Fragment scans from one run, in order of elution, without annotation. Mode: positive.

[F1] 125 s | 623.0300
    {177.0549, 25.5}
    {185.9449, 33.6}
    {232.9878, 28.9}
    {294.9865, 23.8}
    {330.0278, 22.5}
    {330.1072, 22.1}
    {362.9490, 25.9}
    {421.9347, 29.8}
    {453.7272, 32.8}
    {455.9825, 27.7}
    {513.0705, 29.4}
    {540.0165, 43.8}
    {540.0829, 23.4}
    {623.0383, 100.0}

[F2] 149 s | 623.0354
    {112.0478, 82.2}
    {136.0576, 50.9}
    {152.0604, 46.8}
    {192.0759, 49.7}
    {213.1578, 43.4}
    {325.1563, 48.6}
    {370.9335, 36.0}
    {399.2362, 36.5}
    {413.0400, 34.3}
    {413.9576, 38.8}
    {539.9960, 53.7}
    {546.0746, 37.1}
    {548.2693, 42.3}
    {623.0328, 100.0}

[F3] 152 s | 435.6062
    {112.0508, 64.9}
    {126.0637, 16.9}
    {128.8914, 16.4}
    {136.0618, 80.2}
    {137.0551, 28.7}
    {151.9018, 14.4}
    {152.0562, 100.0}
    {153.0596, 28.0}
    {158.1182, 15.3}
    {216.0900, 44.0}
    {240.9896, 15.0}
    {316.1124, 16.6}
    {386.7335, 19.8}
    {411.7041, 14.4}

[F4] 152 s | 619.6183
    {112.0496, 97.4}
    {136.0612, 100.0}
    {144.0621, 30.0}
    {152.0838, 45.3}
    {185.0948, 34.7}
    {186.0805, 35.3}
    {243.1265, 31.6}
    {330.1181, 32.1}
    {338.1005, 36.3}
    {428.0364, 30.0}
    {463.1756, 32.6}
    {491.2984, 30.0}
    {525.4178, 31.6}
    {617.7656, 37.4}

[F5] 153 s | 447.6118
    {85.9070, 14.3}
    {112.0540, 22.2}
    {126.0653, 19.3}
    {135.8429, 14.1}
    {136.0623, 59.2}
    {152.0538, 100.0}
    {156.0751, 14.1}
    {216.0880, 17.4}
    {225.0374, 14.5}
    {268.1207, 15.3}
    {332.0706, 21.5}
    {351.1961, 16.8}
    {354.2012, 16.8}
    {397.1653, 14.5}

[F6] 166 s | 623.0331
    {204.0887, 38.2}
    {267.9941, 39.9}
    {268.1373, 46.1}
    {292.1325, 38.8}
    {366.1409, 39.9}
    {383.1961, 38.2}
    {402.1569, 38.2}
    {415.9662, 41.0}
    {477.9930, 51.1}
    {478.9566, 38.2}
    {485.2371, 38.8}
    {540.0070, 85.4}
    {542.0042, 60.1}
    {623.0294, 100.0}

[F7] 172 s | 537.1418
    {205.0160, 55.4}
    {223.0281, 59.7}
    {224.0281, 13.3}
    {225.0239, 8.6}
    {241.0368, 100.0}
    {242.0424, 15.6}
    {259.0481, 25.2}
    {296.1554, 9.3}
    {355.0993, 11.1}
    {371.0805, 62.0}
    {372.0858, 22.1}
    {373.2038, 9.0}
    {389.0809, 12.3}
    {393.1218, 8.9}

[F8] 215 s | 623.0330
    {110.0749, 21.1}
    {125.9880, 19.4}
    {130.0678, 23.7}
    {130.1313, 21.4}
    {134.0123, 21.7}
    {204.9788, 20.1}
    {209.1261, 22.1}
    {337.1148, 19.7}
    {403.0988, 20.7}
    {478.0616, 21.7}
    {510.9439, 21.7}
    {534.6168, 21.7}
    {540.0110, 69.5}
    {623.0287, 100.0}

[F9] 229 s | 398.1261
    {105.0695, 14.0}
    {131.0192, 11.3}
    {169.9830, 8.7}
    {189.0193, 33.0}
    {198.1046, 9.2}
    {206.0300, 9.2}
    {207.0318, 100.0}
    {208.0378, 12.1}
    {225.0434, 61.4}
    {227.0460, 10.5}
    {240.0247, 10.4}
    {250.0878, 10.3}
    {257.0445, 12.9}
    {284.9811, 9.4}

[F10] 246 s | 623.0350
    {113.1132, 31.4}
    {305.1752, 31.4}
    {313.1368, 27.5}
    {427.0173, 26.2}
    {449.0524, 27.5}
    {455.9847, 35.8}
    {480.0189, 35.4}
    {488.0085, 27.9}
    {492.2287, 35.4}
    {511.5906, 29.7}
    {540.0120, 41.0}
    {588.7675, 25.8}
    {597.0247, 31.0}
    {623.0347, 100.0}

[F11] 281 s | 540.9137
    {152.9991, 26.9}
    {200.9554, 17.2}
    {202.9449, 21.9}
    {210.0676, 21.2}
    {352.9453, 63.4}
    {353.9525, 24.1}
    {354.0288, 16.3}
    {354.9432, 100.0}
    {355.9513, 15.9}
    {356.9522, 16.3}
    {379.0314, 48.4}
    {381.0303, 34.0}
    {412.2770, 20.5}
    {540.9163, 35.1}

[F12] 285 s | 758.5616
    {138.0949, 17.2}
    {184.0718, 100.0}
    {195.0361, 12.1}
    {273.2356, 11.9}
    {313.1118, 13.1}
    {420.7758, 12.5}
    {427.8593, 10.6}
    {438.2501, 10.8}
    {439.2119, 10.0}
    {442.9231, 11.4}
    {450.9241, 10.0}
    {489.7177, 12.1}
    {550.8182, 11.2}
    {600.0684, 13.1}

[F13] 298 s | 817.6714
    {175.0317, 8.6}
    {184.0728, 100.0}
    {185.0773, 11.2}
    {186.0774, 7.8}
    {254.1013, 8.6}
    {267.1124, 8.3}
    {274.0934, 9.0}
    {296.8871, 9.3}
    {309.2892, 9.6}
    {317.1588, 8.8}
    {399.0568, 8.8}
    {399.2157, 8.2}
    {438.1912, 8.0}
    {634.6414, 9.1}

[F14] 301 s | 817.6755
    {172.0257, 13.9}
    {184.0036, 10.0}
    {184.0744, 100.0}
    {185.0740, 11.7}
    {186.0748, 12.1}
    {217.1578, 9.8}
    {225.0760, 9.8}
    {396.9393, 12.3}
    {447.9232, 10.7}
    {573.0286, 9.8}
    {603.2221, 9.4}
    {615.9181, 9.4}
    {629.1301, 10.9}
    {633.5803, 10.2}

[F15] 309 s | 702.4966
    {217.1585, 12.5}
    {225.2349, 13.8}
    {229.9941, 15.4}
    {252.2204, 14.7}
    {275.1617, 13.0}
    {287.2982, 13.0}
    {288.2889, 100.0}
    {289.2951, 29.5}
    {327.0775, 13.6}
    {330.2812, 13.4}
    {335.1324, 15.4}
    {438.1803, 14.5}
    {570.2076, 12.5}
    {644.0272, 14.3}

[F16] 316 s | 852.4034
    {119.0924, 8.9}
    {159.1144, 9.3}
    {177.0600, 10.5}
    {184.0729, 20.3}
    {249.1732, 12.5}
    {399.1443, 8.9}
    {435.7775, 10.5}
    {437.1929, 100.0}
    {438.2000, 44.7}
    {439.1784, 13.4}
    {439.2090, 11.7}
    {457.6731, 10.0}
    {594.9760, 9.6}
    {607.0416, 9.8}

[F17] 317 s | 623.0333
    {205.0467, 26.6}
    {210.0955, 29.0}
    {283.3055, 25.1}
    {288.2519, 27.1}
    {309.2897, 33.8}
    {406.2169, 26.1}
    {437.1849, 55.1}
    {438.1776, 25.6}
    {455.9866, 25.6}
    {458.9031, 30.0}
    {558.0199, 50.7}
    {614.9722, 26.6}
    {621.2831, 33.8}
    {623.0248, 100.0}

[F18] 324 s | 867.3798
    {129.0492, 8.6}
    {244.1376, 10.4}
    {249.1636, 9.7}
    {266.2166, 11.5}
    {294.1365, 8.4}
    {337.1247, 13.7}
    {437.1941, 16.0}
    {438.1953, 9.7}
    {452.8885, 11.5}
    {453.1653, 100.0}
    {454.1724, 31.9}
    {455.1773, 10.6}
    {460.9273, 8.7}
    {475.0052, 11.3}

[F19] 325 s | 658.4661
    {136.0584, 15.1}
    {216.0841, 15.3}
    {242.2745, 15.6}
    {244.2622, 100.0}
    {244.3064, 17.2}
    {245.2666, 13.7}
    {267.2685, 12.8}
    {338.9264, 12.8}
    {352.3255, 13.5}
    {437.2057, 21.4}
    {473.1356, 14.6}
    {486.1605, 13.0}
    {529.1368, 13.3}
    {560.1779, 13.3}

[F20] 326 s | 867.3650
    {135.1439, 8.5}
    {209.1165, 7.4}
    {219.0892, 8.4}
    {327.1011, 7.1}
    {437.1922, 7.1}
    {448.0783, 6.8}
    {453.1625, 100.0}
    {453.3541, 10.4}
    {454.1710, 20.9}
    {455.1623, 19.6}
    {456.1781, 8.8}
    {522.6223, 7.5}
    {644.9932, 7.5}
    {659.1036, 7.9}

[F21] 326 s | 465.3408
    {142.9507, 11.5}
    {147.1207, 9.9}
    {174.8422, 11.8}
    {184.0720, 100.0}
    {184.1085, 10.8}
    {185.0743, 16.9}
    {189.0090, 11.3}
    {214.0113, 9.4}
    {264.2780, 9.9}
    {282.2887, 9.6}
    {283.2801, 10.0}
    {299.0451, 9.6}
    {326.2748, 10.4}
    {328.2741, 10.2}

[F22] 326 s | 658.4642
    {79.8743, 7.2}
    {120.0768, 7.1}
    {131.0575, 10.7}
    {133.0860, 7.2}
    {177.1099, 8.8}
    {180.1277, 7.0}
    {244.1373, 7.0}
    {244.2628, 100.0}
    {245.2649, 16.8}
    {407.0055, 7.5}
    {412.1910, 7.4}
    {421.6682, 8.9}
    {437.1927, 15.7}
    {499.0864, 6.8}

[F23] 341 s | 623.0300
    {245.9426, 34.5}
    {288.1371, 36.9}
    {297.0075, 36.9}
    {339.3222, 35.7}
    {407.1590, 47.0}
    {437.2012, 100.0}
    {453.1725, 36.3}
    {459.1799, 36.3}
    {477.9827, 56.0}
    {513.0569, 45.2}
    {520.0095, 42.3}
    {539.9905, 84.6}
    {541.2360, 36.9}
    {623.0259, 69.0}

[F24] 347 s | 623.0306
    {241.2423, 30.6}
    {271.2281, 33.7}
    {274.1133, 30.6}
    {283.0109, 38.8}
    {337.2306, 34.7}
    {345.2352, 33.7}
    {357.1588, 30.6}
    {358.0497, 30.6}
    {393.9654, 34.2}
    {437.1946, 61.3}
    {476.0023, 38.8}
    {503.8589, 31.1}
    {540.0135, 100.0}
    {623.0303, 40.3}

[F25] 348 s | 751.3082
    {135.0797, 7.8}
    {184.1064, 5.6}
    {265.2742, 6.7}
    {291.2465, 6.2}
    {335.2096, 5.5}
    {337.1054, 29.2}
    {338.1072, 7.1}
    {437.1933, 100.0}
    {438.1917, 27.7}
    {438.2879, 6.9}
    {439.1920, 10.1}
    {468.7710, 6.0}
    {537.0132, 5.6}
    {620.2583, 5.6}

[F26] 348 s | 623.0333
    {150.0992, 25.6}
    {151.0676, 25.1}
    {209.1144, 27.0}
    {293.1663, 25.6}
    {293.2072, 29.0}
    {302.9360, 26.1}
    {340.1541, 26.6}
    {413.8204, 30.4}
    {437.1931, 46.4}
    {471.1669, 25.6}
    {516.2363, 27.0}
    {556.3044, 27.0}
    {565.1581, 26.1}
    {623.0332, 100.0}

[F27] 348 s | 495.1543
    {98.9866, 14.3}
    {124.9881, 10.4}
    {125.0036, 11.9}
    {129.0969, 10.4}
    {159.0344, 11.3}
    {163.0755, 10.8}
    {184.0721, 100.0}
    {187.1178, 12.1}
    {270.1527, 13.9}
    {272.2411, 13.0}
    {339.0149, 10.8}
    {339.2162, 11.7}
    {416.0433, 11.0}
    {437.1835, 11.7}

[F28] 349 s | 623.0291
    {184.0800, 58.3}
    {265.2777, 58.3}
    {415.9745, 76.8}
    {436.1724, 52.8}
    {437.1874, 100.0}
    {447.0916, 51.8}
    {455.9937, 52.8}
    {476.0639, 66.7}
    {517.9993, 69.4}
    {540.0021, 59.2}
    {540.0181, 84.2}
    {549.1591, 57.4}
    {619.5507, 53.7}
    {623.0234, 97.2}

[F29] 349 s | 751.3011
    {133.0795, 10.0}
    {184.0750, 11.7}
    {322.2098, 10.2}
    {337.1004, 49.3}
    {337.2369, 11.3}
    {338.1055, 14.9}
    {338.3094, 17.7}
    {339.2962, 10.2}
    {420.8170, 11.5}
    {437.1972, 100.0}
    {438.2013, 36.8}
    {439.2191, 12.2}
    {456.5390, 10.7}
    {732.6372, 10.5}

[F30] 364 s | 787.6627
    {125.0039, 12.1}
    {155.0096, 11.4}
    {184.0756, 100.0}
    {184.1149, 10.0}
    {185.0831, 17.1}
    {215.2093, 11.2}
    {246.0680, 11.2}
    {287.2377, 10.7}
    {375.2039, 10.2}
    {376.1093, 10.0}
    {453.1103, 11.1}
    {465.0952, 10.7}
    {605.5594, 16.0}
    {650.1915, 10.0}

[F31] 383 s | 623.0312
    {271.2262, 34.8}
    {271.3136, 29.2}
    {323.2201, 27.0}
    {341.1811, 27.9}
    {350.2805, 26.6}
    {365.2968, 25.3}
    {374.2409, 28.8}
    {383.2971, 27.5}
    {449.1109, 37.8}
    {461.2633, 32.2}
    {477.9924, 39.9}
    {524.2836, 27.5}
    {540.0164, 40.8}
    {623.0321, 100.0}

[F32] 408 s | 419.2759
    {102.9428, 57.4}
    {165.0330, 100.0}
    {171.0676, 88.5}
    {180.0879, 62.3}
    {186.1344, 56.6}
    {187.0712, 53.3}
    {256.8113, 53.3}
    {270.2697, 72.1}
    {270.2958, 50.8}
    {273.9848, 52.5}
    {293.1295, 97.6}
    {294.1228, 63.9}
    {313.2274, 59.8}
    {319.1963, 54.1}

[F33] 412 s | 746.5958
    {129.0512, 6.3}
    {159.0945, 6.7}
    {177.1105, 10.6}
    {184.0722, 100.0}
    {186.0811, 6.9}
    {204.0900, 7.6}
    {234.9703, 6.7}
    {313.1121, 7.0}
    {316.2892, 7.0}
    {466.9179, 6.8}
    {603.5364, 18.6}
    {604.5479, 10.6}
    {605.5456, 9.8}
    {606.5364, 8.7}

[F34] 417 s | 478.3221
    {109.1031, 5.5}
    {110.1040, 7.1}
    {133.0819, 6.6}
    {139.0310, 7.2}
    {184.0657, 6.0}
    {323.2634, 6.2}
    {337.2862, 5.9}
    {370.2758, 7.6}
    {379.2029, 10.2}
    {389.3612, 6.2}
    {390.1736, 7.0}
    {428.8349, 8.2}
    {470.6711, 8.1}
    {478.3221, 100.0}

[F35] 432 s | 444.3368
    {131.0055, 17.7}
    {134.0880, 12.5}
    {142.9368, 13.2}
    {145.0597, 13.7}
    {156.1497, 18.5}
    {215.1737, 14.1}
    {245.1857, 12.2}
    {257.1941, 13.4}
    {311.0155, 12.0}
    {381.3111, 13.9}
    {393.9791, 13.0}
    {396.9398, 18.9}
    {442.3210, 13.7}
    {444.3365, 100.0}

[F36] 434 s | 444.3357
    {96.0541, 26.7}
    {105.0695, 30.8}
    {111.0550, 30.3}
    {113.0666, 30.8}
    {166.0487, 27.7}
    {258.0377, 26.7}
    {261.1945, 40.0}
    {300.2469, 25.6}
    {329.2484, 29.8}
    {339.2382, 33.3}
    {356.0746, 30.3}
    {377.4049, 28.7}
    {387.8563, 32.8}
    {444.3350, 100.0}

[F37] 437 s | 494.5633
    {54.9525, 13.5}
    {75.9274, 12.2}
    {133.0823, 21.7}
    {140.0686, 13.1}
    {184.1143, 11.7}
    {257.2673, 14.0}
    {264.2744, 14.2}
    {271.3155, 24.4}
    {302.2407, 12.4}
    {329.2247, 16.2}
    {363.1724, 17.3}
    {364.1700, 12.2}
    {492.4177, 17.7}
    {494.5618, 100.0}

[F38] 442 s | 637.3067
    {147.1138, 15.2}
    {184.0802, 21.7}
    {270.3159, 13.1}
    {336.7565, 13.0}
    {353.3003, 14.5}
    {393.0859, 20.9}
    {394.0974, 13.9}
    {525.1794, 28.2}
    {526.2743, 13.0}
    {581.2443, 100.0}
    {582.2396, 36.0}
    {582.3118, 14.7}
    {583.2544, 14.1}
    {637.3025, 14.3}

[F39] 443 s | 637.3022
    {189.1707, 14.9}
    {270.3152, 23.4}
    {307.6731, 18.2}
    {337.0278, 15.1}
    {350.9578, 15.4}
    {354.2629, 14.2}
    {393.0933, 19.4}
    {425.2769, 17.5}
    {466.3334, 14.9}
    {469.1407, 14.4}
    {525.1787, 18.0}
    {581.2405, 100.0}
    {582.2479, 29.1}
    {637.2983, 23.2}

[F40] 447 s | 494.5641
    {133.0879, 21.8}
    {140.0639, 12.6}
    {146.0957, 15.3}
    {213.0213, 11.4}
    {221.0831, 11.2}
    {223.1213, 11.6}
    {223.1717, 11.2}
    {226.2558, 12.8}
    {242.2364, 11.2}
    {251.1728, 11.4}
    {322.3438, 13.6}
    {324.1462, 14.9}
    {478.5343, 11.6}
    {494.5613, 100.0}

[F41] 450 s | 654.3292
    {64.0850, 12.4}
    {149.0314, 12.4}
    {322.2478, 11.4}
    {333.2810, 11.6}
    {393.0842, 14.2}
    {394.0923, 11.4}
    {482.3802, 11.4}
    {547.0442, 13.3}
    {581.2452, 81.2}
    {582.2383, 19.0}
    {583.2457, 17.9}
    {637.3048, 100.0}
    {638.3068, 37.1}
    {639.3241, 18.3}

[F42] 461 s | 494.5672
    {111.0928, 6.1}
    {121.0944, 5.6}
    {124.0189, 6.5}
    {131.0875, 8.6}
    {133.0912, 5.9}
    {141.1625, 7.2}
    {151.0994, 6.6}
    {189.1709, 6.4}
    {264.2360, 5.9}
    {270.3159, 10.4}
    {353.2679, 10.9}
    {381.2648, 5.9}
    {482.9325, 6.8}
    {494.5657, 100.0}

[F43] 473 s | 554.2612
    {119.0772, 17.1}
    {120.0836, 18.7}
    {163.1539, 21.4}
    {205.0807, 16.3}
    {227.0457, 18.7}
    {297.2882, 16.5}
    {298.3104, 17.1}
    {301.1426, 38.2}
    {347.2918, 17.1}
    {419.1833, 38.5}
    {439.4240, 16.3}
    {461.7643, 17.1}
    {543.3973, 16.3}
    {554.2634, 100.0}

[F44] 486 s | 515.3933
    {125.1302, 9.4}
    {133.0886, 10.4}
    {138.0995, 9.0}
    {141.1694, 11.1}
    {176.0696, 14.5}
    {184.0631, 9.4}
    {231.0801, 10.7}
    {259.2703, 10.2}
    {289.2516, 8.6}
    {304.0855, 10.4}
    {325.2172, 8.4}
    {361.2921, 14.1}
    {513.3809, 10.0}
    {515.3936, 100.0}

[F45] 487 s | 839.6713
    {184.0738, 100.0}
    {204.0851, 17.3}
    {221.1816, 12.6}
    {264.3240, 13.5}
    {359.1242, 10.1}
    {579.5302, 16.3}
    {580.5393, 17.8}
    {741.5707, 11.6}
    {742.5833, 12.8}
    {780.5822, 24.4}
    {820.5812, 10.9}
    {835.6504, 11.4}
    {836.6645, 10.7}
    {839.6812, 14.7}

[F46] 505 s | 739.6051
    {174.8373, 6.8}
    {184.0730, 100.0}
    {185.0754, 26.0}
    {186.0754, 16.8}
    {204.0894, 6.5}
    {231.1073, 9.4}
    {313.2694, 6.7}
    {381.2951, 54.4}
    {382.3005, 25.7}
    {558.4766, 6.9}
    {599.5114, 6.5}
    {682.4986, 9.9}
    {735.5869, 8.4}
    {736.5552, 14.8}

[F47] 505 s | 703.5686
    {130.1015, 7.0}
    {138.0542, 9.6}
    {160.9576, 8.3}
    {183.8743, 6.7}
    {184.0724, 100.0}
    {185.0695, 10.9}
    {192.1404, 7.0}
    {339.2834, 23.9}
    {347.2977, 11.8}
    {375.3029, 6.8}
    {419.2357, 7.5}
    {561.4972, 11.2}
    {564.5398, 7.0}
    {566.5533, 17.5}

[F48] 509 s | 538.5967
    {97.1041, 16.8}
    {139.1485, 14.6}
    {155.0197, 14.4}
    {261.1054, 13.8}
    {264.2691, 15.5}
    {264.9028, 14.6}
    {284.3004, 18.3}
    {286.3097, 14.8}
    {397.3654, 17.0}
    {411.2418, 14.6}
    {505.3751, 13.3}
    {536.5780, 19.1}
    {536.6216, 13.3}
    {538.5940, 100.0}

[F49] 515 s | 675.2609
    {159.0314, 9.7}
    {169.1335, 10.4}
    {173.9025, 9.9}
    {184.0627, 16.0}
    {219.1510, 10.2}
    {330.0990, 10.4}
    {407.1351, 56.2}
    {408.1401, 30.5}
    {507.3758, 10.1}
    {516.4786, 10.7}
    {592.4078, 10.4}
    {655.2768, 15.5}
    {655.4039, 10.4}
    {675.2629, 100.0}

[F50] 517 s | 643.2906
    {121.0284, 11.6}
    {139.0680, 11.6}
    {164.9231, 12.7}
    {177.0864, 10.4}
    {205.1715, 12.5}
    {249.1697, 10.6}
    {254.2596, 15.1}
    {271.2115, 10.8}
    {345.2274, 12.2}
    {585.4088, 13.1}
    {586.2940, 12.5}
    {641.2480, 11.0}
    {641.6105, 12.9}
    {643.2982, 100.0}

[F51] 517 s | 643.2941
    {121.0943, 12.2}
    {133.0863, 10.1}
    {159.0768, 11.7}
    {177.0857, 22.6}
    {204.0829, 9.7}
    {243.1667, 10.1}
    {243.2318, 13.4}
    {259.1359, 11.1}
    {332.2630, 10.2}
    {339.2489, 10.6}
    {511.1931, 10.6}
    {579.3992, 11.1}
    {640.4706, 11.5}
    {643.2862, 100.0}

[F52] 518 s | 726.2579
    {138.0528, 26.5}
    {184.0713, 25.1}
    {186.0752, 20.0}
    {337.2755, 27.0}
    {339.2929, 37.9}
    {392.2934, 20.7}
    {542.4936, 18.8}
    {666.4764, 49.5}
    {667.4821, 37.0}
    {683.2284, 90.9}
    {684.2314, 45.3}
    {685.2250, 100.0}
    {686.2239, 24.0}
    {687.2578, 16.7}

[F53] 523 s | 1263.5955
    {458.4128, 13.1}
    {566.2585, 10.1}
    {621.3106, 52.4}
    {622.3151, 19.4}
    {623.3301, 24.3}
    {639.3215, 14.7}
    {643.2943, 100.0}
    {644.2881, 34.3}
    {645.3022, 31.5}
    {661.2853, 9.4}
    {662.3642, 9.1}
    {684.3210, 10.1}
    {771.5709, 9.6}
    {999.1069, 14.0}

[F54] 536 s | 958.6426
    {335.1771, 16.4}
    {335.2631, 8.1}
    {337.1919, 12.3}
    {338.3428, 7.2}
    {482.5303, 7.0}
    {565.1771, 6.6}
    {565.2463, 11.1}
    {566.2549, 6.5}
    {566.2931, 7.4}
    {567.2377, 8.7}
    {593.4893, 7.0}
    {621.3107, 100.0}
    {622.3137, 44.2}
    {623.3011, 11.7}

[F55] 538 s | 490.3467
    {164.1696, 3.9}
    {239.1920, 3.6}
    {249.0692, 4.6}
    {305.1306, 24.4}
    {313.0748, 3.9}
    {335.2281, 4.1}
    {361.1937, 100.0}
    {362.1983, 31.2}
    {363.1964, 10.9}
    {417.2571, 52.9}
    {418.2580, 12.0}
    {444.2736, 3.7}
    {473.3202, 13.0}
    {474.3242, 5.2}

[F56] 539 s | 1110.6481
    {417.2581, 8.6}
    {473.3169, 100.0}
    {474.3238, 23.8}
    {475.3164, 5.2}
    {489.3588, 4.7}
    {491.3730, 8.3}
    {493.1618, 4.9}
    {494.5712, 27.1}
    {495.3080, 24.7}
    {495.3545, 4.9}
    {495.4024, 4.3}
    {495.5721, 5.6}
    {621.3201, 10.2}
    {643.3050, 9.5}

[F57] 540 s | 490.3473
    {140.0718, 9.3}
    {187.8672, 7.0}
    {305.1323, 21.2}
    {319.1500, 12.5}
    {320.1558, 7.6}
    {359.9201, 7.2}
    {361.1958, 100.0}
    {362.2000, 22.8}
    {363.2058, 8.2}
    {376.2102, 7.5}
    {417.2567, 27.8}
    {418.2669, 11.2}
    {440.7361, 8.1}
    {473.3318, 12.1}

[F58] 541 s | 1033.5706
    {184.0711, 9.0}
    {241.0706, 8.3}
    {352.1706, 8.3}
    {408.4330, 9.5}
    {411.3731, 8.4}
    {411.4881, 8.6}
    {413.2653, 100.0}
    {414.2661, 39.2}
    {415.2798, 9.6}
    {621.3114, 20.5}
    {643.2114, 8.5}
    {643.2938, 65.2}
    {644.3002, 22.7}
    {645.3019, 9.9}

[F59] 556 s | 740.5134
    {164.0053, 10.7}
    {184.0709, 100.0}
    {185.0734, 18.1}
    {186.0690, 12.7}
    {239.2227, 12.2}
    {260.1680, 12.5}
    {263.1947, 14.7}
    {313.2716, 23.8}
    {599.5013, 21.4}
    {600.5005, 22.2}
    {601.5041, 17.0}
    {602.5124, 10.1}
    {603.5333, 45.4}
    {684.4880, 13.3}

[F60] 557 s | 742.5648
    {184.0709, 100.0}
    {308.3032, 11.2}
    {331.2840, 11.2}
    {451.6948, 12.0}
    {465.3061, 18.5}
    {599.4975, 31.2}
    {600.4955, 22.2}
    {601.5104, 15.1}
    {603.5341, 71.3}
    {604.5375, 30.7}
    {604.6100, 11.2}
    {605.5513, 42.6}
    {703.5723, 11.7}
    {742.5751, 23.6}

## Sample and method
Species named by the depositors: Pseudomonas aeruginosa group
Instrument: maXis
Study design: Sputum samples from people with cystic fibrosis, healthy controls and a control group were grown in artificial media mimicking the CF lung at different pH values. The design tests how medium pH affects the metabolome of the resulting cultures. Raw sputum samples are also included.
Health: cystic fibrosis
Setting: pH 6
Material: sputum culture in artificial CF medium
Study: WinCF pH Experiments
Repository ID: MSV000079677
